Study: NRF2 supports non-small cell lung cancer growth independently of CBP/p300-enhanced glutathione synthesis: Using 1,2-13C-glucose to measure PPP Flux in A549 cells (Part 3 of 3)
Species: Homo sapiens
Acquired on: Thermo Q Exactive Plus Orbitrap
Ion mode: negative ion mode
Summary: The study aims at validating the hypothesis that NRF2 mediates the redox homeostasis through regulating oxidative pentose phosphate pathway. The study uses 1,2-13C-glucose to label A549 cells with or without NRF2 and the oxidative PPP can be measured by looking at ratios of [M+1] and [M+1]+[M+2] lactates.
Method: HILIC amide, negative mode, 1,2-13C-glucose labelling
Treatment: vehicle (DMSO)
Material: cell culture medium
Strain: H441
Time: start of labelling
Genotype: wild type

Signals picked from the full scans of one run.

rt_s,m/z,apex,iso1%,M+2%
130,259.936,1.5e5,-,-
130,112.895,1.1e5,-,-
130,130.956,9.8e5,-,-
130,148.863,5.3e5,-,-
130,250.945,3.0e5,-,-
130,276.931,2.8e5,-,-
130,313.908,2.0e5,-,-
130,367.872,1.8e5,-,-
130,278.975,1.7e5,-,-
130,72.942,1.6e5,-,-
130,275.981,1.3e5,-,-
130,130.888,7.4e5,-,-
130,108.901,6.5e5,-,-
130,155.865,4.4e5,-,-
130,137.939,1.7e5,-,-
130,300.968,1.3e5,-,-
131,248.846,4.9e5,-,-
131,385.228,1.0e5,-,-
131,289.908,9.8e4,-,-
131,245.043,9.0e4,-,-
131,178.842,9.6e5,-,-
131,235.953,3.7e5,-,-
131,471.943,3.6e5,-,-
131,364.889,1.8e5,-,-
131,273.883,1.2e5,-,-
131,95.980,1.2e5,-,-
131,248.944,8.0e4,-,-
131,96.921,5.9e5,-,-
131,125.899,1.8e5,-,-
131,277.033,1.7e5,-,-
131,304.013,1.6e5,-,-
131,197.957,1.3e5,-,-
131,442.142,1.2e5,-,-
131,248.952,1.2e5,-,-
131,469.141,1.0e5,-,-
131,159.844,8.8e4,-,-
131,247.041,8.6e4,-,-
131,173.003,9.1e5,-,-
131,103.972,5.2e5,-,-
131,150.888,2.7e5,-,-
131,222.968,2.6e5,-,-
131,105.969,2.2e5,-,-
131,349.251,1.7e5,-,-
131,166.983,1.2e5,-,-
131,202.828,1.2e5,-,-
131,173.967,1.1e5,-,-
131,136.885,9.7e4,-,-
131,136.942,9.4e4,-,-
132,130.956,9.3e5,-,-
132,160.934,9.1e5,-,-
132,171.831,7.3e5,-,-
132,238.913,3.8e5,-,-
132,136.897,3.1e5,-,-
132,173.828,1.8e5,-,-
132,161.935,1.2e5,-,-
132,262.784,1.1e5,-,-
132,237.916,1.1e5,-,-
132,323.020,1.1e5,-,-
132,166.834,1.0e5,-,-
132,136.838,9.5e4,-,-
132,328.062,8.9e4,-,-
132,346.260,8.8e4,-,-
132,152.885,8.6e4,-,-
132,174.963,4.5e5,12,39
132,371.104,4.4e5,19,38
132,159.904,3.2e5,-,-
132,300.067,2.9e5,-,-
132,316.890,2.0e5,-,-
132,293.176,1.9e5,-,-
132,186.924,1.4e5,-,-
132,101.034,1.3e5,-,-
132,302.064,1.1e5,-,-
132,277.096,1.1e5,-,-
132,187.060,1.1e5,-,-
132,129.990,1.1e5,-,-
132,314.083,1.0e5,-,-
132,284.775,1.0e5,-,-
132,230.034,9.6e4,-,-
132,315.067,9.3e4,-,-
132,286.772,8.4e4,-,-
132,159.029,7.9e4,-,-
132,310.036,8.1e5,18,-
132,305.010,7.3e5,11,-
132,190.036,5.9e5,-,-
132,275.036,4.8e5,-,-
132,217.020,4.7e5,-,-
132,175.000,4.0e5,-,-
132,196.903,3.1e5,-,-
132,301.051,3.0e5,-,-
132,181.061,2.8e5,-,-
132,170.832,2.7e5,-,-
132,271.041,2.7e5,-,-
132,241.030,2.6e5,-,-
132,112.014,2.5e5,-,-
132,227.069,2.3e5,-,-
132,273.056,2.2e5,-,-
132,243.046,2.1e5,-,-
132,327.067,2.0e5,-,-
132,245.034,1.5e5,-,-
132,144.040,1.1e5,-,-
